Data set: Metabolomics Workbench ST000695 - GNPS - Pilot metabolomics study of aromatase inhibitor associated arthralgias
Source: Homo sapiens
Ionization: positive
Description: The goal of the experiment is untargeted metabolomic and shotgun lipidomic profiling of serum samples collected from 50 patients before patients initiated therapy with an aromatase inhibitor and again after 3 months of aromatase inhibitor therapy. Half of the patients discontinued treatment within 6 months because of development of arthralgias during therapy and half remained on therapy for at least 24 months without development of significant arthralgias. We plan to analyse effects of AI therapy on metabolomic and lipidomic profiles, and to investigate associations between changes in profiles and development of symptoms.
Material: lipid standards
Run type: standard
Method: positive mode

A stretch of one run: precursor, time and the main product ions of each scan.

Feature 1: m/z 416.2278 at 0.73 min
91.054 | 22; 92.058 | 12; 107.086 | 25; 108.092 | 14
117.070 | 20; 119.086 | 999; 120.090 | 562; 129.055 | 15
133.067 | 15; 134.069 | 17; 135.080 | 108; 136.085 | 57
281.144 | 23; 282.139 | 32; 295.124 | 18; 319.293 | 17
398.211 | 27; 399.252 | 58

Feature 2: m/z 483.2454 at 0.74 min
69.046 | 325; 89.063 | 24; 119.085 | 203; 135.077 | 66
217.148 | 29; 281.135 | 33; 283.173 | 68; 284.181 | 166
362.917 | 62; 415.194 | 46; 415.213 | 293; 415.262 | 40
423.071 | 53; 423.187 | 27; 466.338 | 56; 466.373 | 42
466.394 | 24; 483.247 | 999

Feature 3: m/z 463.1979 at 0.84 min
59.063 | 484; 120.087 | 13; 137.093 | 9; 194.121 | 11
195.030 | 11; 195.042 | 41; 224.105 | 24; 282.963 | 13
359.032 | 22; 402.872 | 16; 402.906 | 39; 418.212 | 38
418.231 | 56; 430.108 | 73; 445.281 | 50; 446.113 | 25
446.299 | 17; 463.198 | 999

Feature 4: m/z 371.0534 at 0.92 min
59.063 | 577; 116.972 | 184; 129.057 | 129; 195.037 | 237
206.907 | 122; 230.246 | 129; 232.983 | 130; 268.267 | 356
310.977 | 999; 371.049 | 455

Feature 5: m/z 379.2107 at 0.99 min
101.060 | 103; 149.024 | 450; 154.935 | 147; 172.941 | 198
196.944 | 102; 214.952 | 948; 233.193 | 97; 249.073 | 75
251.193 | 162; 251.206 | 97; 256.963 | 212; 257.004 | 190
258.963 | 399; 275.009 | 106; 276.974 | 155; 326.234 | 999
344.241 | 325; 362.253 | 910

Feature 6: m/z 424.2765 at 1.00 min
89.061 | 19; 101.057 | 13; 115.076 | 13; 116.967 | 63
133.085 | 20; 134.979 | 18; 149.021 | 20; 195.036 | 440
212.238 | 25; 230.248 | 999; 239.149 | 105; 383.104 | 17
407.334 | 61; 424.280 | 276

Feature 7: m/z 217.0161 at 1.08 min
55.058 | 72; 83.052 | 140; 98.976 | 157; 101.060 | 75
111.045 | 185; 113.060 | 41; 115.963 | 114; 127.076 | 44
133.973 | 113; 155.070 | 444; 157.018 | 60; 157.972 | 84
158.014 | 84; 173.081 | 451; 175.984 | 333; 199.100 | 53
200.199 | 92; 217.018 | 999

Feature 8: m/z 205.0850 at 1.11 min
63.929 | 178; 84.999 | 117; 102.009 | 96; 103.007 | 129
104.958 | 204; 119.978 | 358; 120.987 | 123; 122.942 | 459
130.062 | 182; 145.010 | 269; 145.065 | 345; 150.950 | 293
159.980 | 121; 163.011 | 122; 163.967 | 999; 164.002 | 367
170.089 | 166; 187.110 | 131

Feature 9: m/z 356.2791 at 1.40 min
57.072 | 82; 87.045 | 22; 89.063 | 44; 93.069 | 60
121.064 | 111; 133.088 | 173; 165.091 | 130; 227.126 | 999
253.141 | 37; 287.889 | 79; 303.300 | 27; 339.252 | 143
339.276 | 115; 339.341 | 200; 356.275 | 622

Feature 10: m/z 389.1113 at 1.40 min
116.968 | 274; 149.047 | 57; 152.989 | 19; 167.057 | 30
190.998 | 19; 195.036 | 999; 207.030 | 145; 223.063 | 190
225.042 | 62; 242.180 | 19; 281.052 | 124; 297.077 | 32
297.095 | 43; 299.060 | 24; 329.002 | 45; 371.034 | 40
371.054 | 174; 372.320 | 30

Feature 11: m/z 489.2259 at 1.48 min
83.048 | 24; 105.070 | 504; 119.044 | 108; 143.088 | 62
195.037 | 60; 207.118 | 37; 211.058 | 25; 211.066 | 79
227.058 | 26; 229.081 | 52; 247.098 | 27; 249.112 | 132
359.214 | 16; 369.170 | 166; 383.150 | 51; 392.349 | 51
454.398 | 37; 489.227 | 999

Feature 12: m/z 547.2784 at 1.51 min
59.063 | 182; 59.083 | 5; 119.081 | 7; 133.086 | 7
292.245 | 9; 427.008 | 6; 530.279 | 7; 530.376 | 43
547.279 | 999

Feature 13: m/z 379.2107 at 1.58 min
149.024 | 377; 154.933 | 97; 195.038 | 91; 196.941 | 115
214.952 | 682; 251.206 | 210; 256.965 | 173; 256.993 | 134
258.942 | 147; 258.960 | 225; 258.977 | 69; 261.151 | 105
308.217 | 190; 319.000 | 67; 326.233 | 999; 344.243 | 207
362.235 | 89; 362.255 | 560

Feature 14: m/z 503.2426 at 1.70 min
105.071 | 186; 119.052 | 38; 119.085 | 208; 133.064 | 35
195.034 | 43; 221.135 | 30; 229.090 | 23; 249.111 | 56
338.984 | 35; 369.169 | 38; 383.159 | 54; 383.190 | 54
397.160 | 57; 440.322 | 54; 440.345 | 28; 486.304 | 52
486.351 | 65; 503.243 | 999

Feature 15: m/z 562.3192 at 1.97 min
105.070 | 32; 119.050 | 17; 119.085 | 230; 129.054 | 8
133.064 | 28; 135.081 | 8; 157.100 | 7; 217.120 | 7
249.113 | 20; 263.127 | 73; 277.103 | 8; 293.102 | 16
307.115 | 17; 383.184 | 56; 397.166 | 31; 397.200 | 44
517.257 | 593; 562.315 | 999

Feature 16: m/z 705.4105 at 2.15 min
59.062 | 38; 104.107 | 7; 184.074 | 36; 185.075 | 6
492.350 | 15; 493.347 | 26; 510.357 | 130; 511.360 | 512
532.339 | 8; 645.282 | 31; 705.411 | 999

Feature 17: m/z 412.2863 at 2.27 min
59.053 | 95; 87.046 | 111; 100.114 | 116; 117.091 | 116
175.136 | 89; 203.128 | 115; 232.983 | 144; 250.998 | 82
274.934 | 261; 293.003 | 186; 310.975 | 140; 326.913 | 68
352.043 | 69; 367.234 | 79; 367.270 | 138; 371.225 | 66
395.259 | 759; 412.292 | 999

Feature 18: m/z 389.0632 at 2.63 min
116.967 | 276; 134.979 | 33; 152.988 | 25; 195.036 | 999
268.946 | 12; 275.260 | 12; 329.008 | 22; 365.890 | 12
371.055 | 197; 372.261 | 11; 372.320 | 12; 375.894 | 13
389.063 | 72

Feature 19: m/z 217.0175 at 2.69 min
55.056 | 70; 83.051 | 79; 89.059 | 23; 98.976 | 170
101.060 | 28; 111.043 | 159; 113.062 | 22; 115.963 | 50
116.949 | 29; 127.074 | 31; 133.974 | 91; 155.071 | 286
157.017 | 83; 157.971 | 65; 158.009 | 29; 173.080 | 291
175.985 | 223; 217.017 | 999

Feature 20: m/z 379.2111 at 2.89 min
149.022 | 248; 172.941 | 49; 196.946 | 90; 214.953 | 440
215.180 | 73; 233.187 | 100; 250.089 | 99; 251.201 | 252
256.970 | 115; 257.000 | 108; 258.962 | 55; 274.980 | 52
276.956 | 52; 308.223 | 115; 308.238 | 49; 326.234 | 889
344.244 | 232; 362.251 | 999

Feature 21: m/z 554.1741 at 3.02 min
73.048 | 25; 207.032 | 80; 223.063 | 253; 225.042 | 27
266.999 | 167; 268.978 | 14; 281.051 | 216; 285.010 | 33
297.083 | 58; 299.061 | 25; 341.017 | 29; 355.070 | 690
371.101 | 999; 429.087 | 19; 445.117 | 30; 519.137 | 47
537.150 | 72; 554.177 | 176

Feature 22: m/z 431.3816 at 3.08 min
116.968 | 104; 121.105 | 55; 134.975 | 64; 149.134 | 27
163.151 | 45; 173.136 | 85; 175.144 | 37; 180.176 | 70
193.161 | 49; 195.035 | 500; 209.151 | 32; 228.196 | 109
237.083 | 614; 244.188 | 119; 272.243 | 27; 310.984 | 98
312.299 | 160; 431.387 | 999

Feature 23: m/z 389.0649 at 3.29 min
116.968 | 242; 134.978 | 36; 152.987 | 11; 195.036 | 999
329.006 | 12; 371.054 | 224; 389.067 | 81

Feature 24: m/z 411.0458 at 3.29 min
115.072 | 19; 116.968 | 22; 149.023 | 64; 168.040 | 10
195.037 | 131; 217.016 | 999; 218.768 | 12; 232.980 | 31
277.270 | 13; 293.016 | 55; 351.306 | 302; 351.328 | 65
394.229 | 12; 411.048 | 205

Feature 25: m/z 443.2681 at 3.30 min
59.053 | 9; 173.010 | 19; 175.128 | 9; 195.037 | 33
251.191 | 17; 309.211 | 868; 323.215 | 21; 327.222 | 151
328.288 | 32; 339.043 | 17; 341.232 | 17; 365.260 | 14
366.186 | 14; 383.245 | 201; 401.252 | 33; 426.309 | 19
426.330 | 15; 443.264 | 999

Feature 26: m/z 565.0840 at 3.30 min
116.968 | 34; 159.015 | 18; 161.030 | 18; 195.035 | 289
268.956 | 14; 310.981 | 12; 310.997 | 24; 329.009 | 139
353.032 | 39; 371.054 | 999; 503.213 | 86; 565.078 | 58

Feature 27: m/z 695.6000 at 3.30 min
350.309 | 19; 351.308 | 999; 580.534 | 105; 695.601 | 266

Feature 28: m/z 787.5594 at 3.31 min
195.032 | 11; 309.207 | 178; 327.224 | 67; 383.247 | 92
401.249 | 21; 401.265 | 22; 443.266 | 955; 447.454 | 14
461.292 | 24; 475.306 | 21; 635.498 | 78; 653.493 | 85
727.530 | 323; 727.573 | 27; 787.559 | 999

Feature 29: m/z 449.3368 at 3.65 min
59.062 | 748; 195.035 | 79; 238.951 | 20; 369.307 | 19
432.335 | 17; 449.338 | 999

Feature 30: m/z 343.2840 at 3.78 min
57.071 | 37; 59.063 | 117; 71.088 | 62; 100.113 | 33
101.023 | 280; 105.033 | 118; 119.033 | 228; 162.986 | 31
163.074 | 262; 231.161 | 87; 239.002 | 121; 240.233 | 999
282.971 | 186; 297.168 | 99; 302.086 | 29; 325.225 | 44
326.300 | 44; 326.315 | 30

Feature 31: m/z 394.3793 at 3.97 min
59.063 | 999; 89.060 | 80; 133.085 | 63; 146.871 | 39
149.023 | 48; 150.026 | 27; 151.030 | 39; 177.110 | 29
195.123 | 452; 232.985 | 97; 250.997 | 39; 293.002 | 158
310.982 | 31; 359.259 | 52; 359.297 | 57; 377.257 | 70
377.324 | 469; 394.374 | 820

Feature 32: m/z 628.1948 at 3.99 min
73.049 | 20; 207.031 | 45; 223.064 | 212; 241.074 | 24
266.999 | 150; 281.052 | 159; 285.009 | 30; 297.082 | 73
299.062 | 23; 341.018 | 150; 355.071 | 859; 359.030 | 18
371.102 | 999; 429.088 | 140; 445.121 | 264; 593.157 | 64
611.169 | 44; 628.193 | 553

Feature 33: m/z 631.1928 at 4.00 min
223.062 | 139; 224.064 | 103; 225.061 | 103; 268.000 | 88
268.997 | 87; 283.048 | 93; 355.071 | 186; 356.072 | 349
357.068 | 414; 358.069 | 480; 371.102 | 194; 372.103 | 426
373.100 | 469; 374.100 | 529; 432.086 | 112; 448.119 | 244
596.158 | 118; 631.195 | 999

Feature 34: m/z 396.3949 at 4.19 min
55.058 | 10; 57.072 | 12; 59.063 | 999; 71.088 | 17
87.045 | 10; 101.060 | 97; 113.133 | 24; 119.070 | 16
149.023 | 373; 249.074 | 38; 261.147 | 44; 351.237 | 23
379.210 | 219; 379.314 | 21; 396.395 | 346

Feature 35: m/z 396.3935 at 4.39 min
59.063 | 999; 71.087 | 17; 101.060 | 78; 113.132 | 18
149.023 | 278; 217.145 | 12; 249.075 | 38; 261.147 | 38
351.240 | 11; 379.213 | 169; 379.303 | 10; 396.396 | 356

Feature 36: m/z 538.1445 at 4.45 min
191.000 | 24; 207.032 | 401; 209.010 | 32; 223.063 | 999
225.042 | 124; 265.017 | 14; 281.051 | 753; 297.082 | 102
299.061 | 257; 326.969 | 14; 415.036 | 29; 431.069 | 22
503.105 | 98; 521.117 | 352; 538.144 | 265

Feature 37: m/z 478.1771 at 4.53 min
73.048 | 35; 207.032 | 157; 209.011 | 14; 221.084 | 180
223.063 | 236; 225.043 | 47; 239.095 | 27; 265.019 | 43
266.999 | 203; 268.979 | 17; 281.051 | 650; 285.010 | 42
297.082 | 300; 299.063 | 73; 355.070 | 702; 371.101 | 999
461.151 | 26; 478.177 | 224

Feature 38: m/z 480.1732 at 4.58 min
207.032 | 116; 209.029 | 101; 223.063 | 230; 225.061 | 198
267.002 | 126; 268.997 | 159; 281.051 | 270; 282.054 | 129
283.049 | 508; 297.083 | 151; 299.080 | 245; 355.070 | 134
356.072 | 102; 357.068 | 742; 371.102 | 162; 372.100 | 144
373.099 | 999; 480.175 | 414

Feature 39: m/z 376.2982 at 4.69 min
117.018 | 19; 135.027 | 23; 182.191 | 162; 256.965 | 168
267.270 | 65; 274.937 | 145; 274.971 | 31; 284.964 | 27
315.988 | 91; 341.193 | 55; 341.271 | 95; 341.306 | 291
359.222 | 43; 359.264 | 50; 359.283 | 33; 359.313 | 223
359.353 | 52; 376.297 | 999

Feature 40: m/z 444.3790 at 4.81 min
59.063 | 459; 101.061 | 65; 111.045 | 101; 129.055 | 142
157.085 | 67; 165.091 | 52; 199.071 | 36; 233.150 | 34
250.177 | 76; 277.219 | 31; 299.159 | 64; 315.182 | 241
347.313 | 62; 399.248 | 264; 409.367 | 602; 427.309 | 463
427.376 | 767; 444.378 | 999

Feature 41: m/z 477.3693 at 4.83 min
59.063 | 669; 89.061 | 21; 133.086 | 37; 157.024 | 15
177.111 | 16; 195.034 | 74; 234.887 | 14; 363.302 | 53
380.344 | 29; 417.010 | 48; 417.154 | 24; 417.174 | 24
436.291 | 25; 436.311 | 25; 442.324 | 81; 460.264 | 63
460.286 | 136; 477.367 | 999

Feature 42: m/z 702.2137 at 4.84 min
207.030 | 36; 223.063 | 130; 266.999 | 105; 281.051 | 175
285.008 | 19; 297.083 | 92; 299.062 | 19; 315.092 | 28
341.017 | 265; 355.070 | 641; 359.027 | 37; 371.101 | 610
429.088 | 427; 445.119 | 405; 519.133 | 33; 667.173 | 123
685.183 | 25; 702.213 | 999

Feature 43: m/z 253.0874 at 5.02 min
59.063 | 385; 88.937 | 29; 114.953 | 18; 116.968 | 602
134.978 | 48; 152.989 | 25; 195.036 | 999; 236.174 | 12
253.089 | 115

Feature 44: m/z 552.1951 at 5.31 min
207.032 | 448; 209.011 | 36; 223.063 | 999; 225.042 | 135
265.020 | 48; 266.999 | 83; 281.051 | 622; 297.082 | 63
299.064 | 62; 313.113 | 180; 341.018 | 274; 355.070 | 371
359.029 | 29; 371.100 | 238; 429.089 | 458; 445.119 | 619
535.172 | 171; 552.196 | 358

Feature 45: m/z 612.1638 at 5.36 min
207.032 | 105; 223.063 | 270; 225.043 | 34; 265.020 | 22
266.999 | 58; 281.051 | 999; 297.082 | 621; 299.061 | 203
355.070 | 785; 371.100 | 49; 373.080 | 81; 400.983 | 49
489.056 | 58; 505.085 | 87; 577.125 | 15; 595.135 | 244
612.162 | 564

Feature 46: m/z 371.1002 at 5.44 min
59.063 | 718; 73.049 | 134; 116.969 | 313; 129.053 | 130
195.036 | 913; 250.968 | 239; 259.190 | 175; 266.998 | 551
268.266 | 360; 268.971 | 203; 281.050 | 172; 285.011 | 122
310.981 | 754; 329.010 | 213; 354.222 | 193; 354.273 | 249
355.068 | 999; 371.102 | 592

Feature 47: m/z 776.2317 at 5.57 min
221.084 | 12; 223.063 | 59; 266.999 | 55; 281.051 | 141
297.082 | 64; 299.061 | 21; 341.018 | 149; 355.070 | 436
359.027 | 14; 371.101 | 407; 389.112 | 25; 415.038 | 27
429.088 | 197; 445.119 | 213; 503.108 | 135; 519.138 | 50
741.193 | 143; 776.233 | 999

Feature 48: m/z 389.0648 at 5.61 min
116.968 | 262; 134.978 | 36; 152.988 | 20; 195.036 | 999
329.006 | 16; 371.055 | 188; 389.065 | 67

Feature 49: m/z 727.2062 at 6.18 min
59.063 | 172; 119.086 | 265; 120.088 | 43; 129.057 | 24
238.086 | 13; 413.308 | 13; 413.326 | 45; 414.326 | 27
490.952 | 14; 533.004 | 22; 547.401 | 16; 548.375 | 20
548.403 | 58; 664.471 | 22; 666.928 | 14; 681.465 | 201
682.474 | 694; 727.206 | 999

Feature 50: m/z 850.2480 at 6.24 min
223.063 | 30; 266.999 | 31; 281.050 | 75; 297.082 | 32
299.060 | 10; 341.016 | 88; 355.068 | 385; 359.029 | 13
371.101 | 287; 415.035 | 16; 429.089 | 143; 445.120 | 169
463.126 | 11; 503.105 | 48; 519.136 | 31; 577.126 | 22
815.211 | 138; 850.248 | 999

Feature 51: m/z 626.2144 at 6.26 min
73.048 | 19; 207.034 | 45; 223.063 | 200; 225.043 | 23
266.998 | 158; 268.975 | 15; 281.051 | 267; 285.009 | 29
297.083 | 113; 299.064 | 34; 341.019 | 184; 355.070 | 828
359.029 | 28; 371.102 | 999; 429.088 | 161; 445.121 | 347
519.137 | 65; 626.217 | 904

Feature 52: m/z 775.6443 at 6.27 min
184.073 | 228; 699.575 | 11; 717.590 | 999; 775.640 | 122

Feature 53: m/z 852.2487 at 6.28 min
281.050 | 36; 341.015 | 44; 343.013 | 29; 355.070 | 145
356.074 | 87; 357.067 | 134; 371.099 | 123; 372.104 | 60
373.097 | 98; 429.088 | 44; 430.088 | 41; 431.086 | 67
445.119 | 65; 446.121 | 36; 447.120 | 87; 505.102 | 30
817.210 | 164; 852.248 | 999

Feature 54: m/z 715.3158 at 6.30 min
59.060 | 118; 384.235 | 343; 521.270 | 999; 550.945 | 822
679.476 | 228

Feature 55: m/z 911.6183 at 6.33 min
184.074 | 162; 717.591 | 999; 911.618 | 197

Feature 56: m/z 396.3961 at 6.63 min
59.063 | 999; 71.089 | 50; 87.046 | 37; 101.060 | 273
113.131 | 81; 115.076 | 37; 119.073 | 43; 149.023 | 828
159.099 | 32; 249.074 | 122; 261.148 | 118; 351.240 | 48
361.194 | 36; 378.189 | 31; 379.212 | 500; 379.269 | 33
379.318 | 52; 396.396 | 390

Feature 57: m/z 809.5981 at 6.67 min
579.533 | 999; 722.475 | 78; 764.548 | 12; 792.570 | 153
809.599 | 94

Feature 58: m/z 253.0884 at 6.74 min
59.063 | 398; 88.938 | 16; 114.953 | 22; 116.968 | 579
134.978 | 46; 152.989 | 22; 195.035 | 999; 236.172 | 15
253.088 | 128

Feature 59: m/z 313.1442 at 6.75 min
65.040 | 42; 81.070 | 39; 91.054 | 908; 98.975 | 37
118.086 | 70; 119.088 | 77; 121.034 | 35; 133.081 | 28
149.023 | 999; 183.052 | 32; 205.084 | 374; 208.881 | 60
210.867 | 35; 240.126 | 46; 276.930 | 70; 295.233 | 41
296.172 | 41; 313.146 | 404

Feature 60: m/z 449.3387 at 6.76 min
58.887 | 18; 59.063 | 593; 116.972 | 55; 171.142 | 51
185.079 | 21; 195.035 | 108; 196.032 | 65; 208.947 | 22
238.966 | 108; 381.878 | 15; 388.941 | 27; 432.301 | 48
449.336 | 999
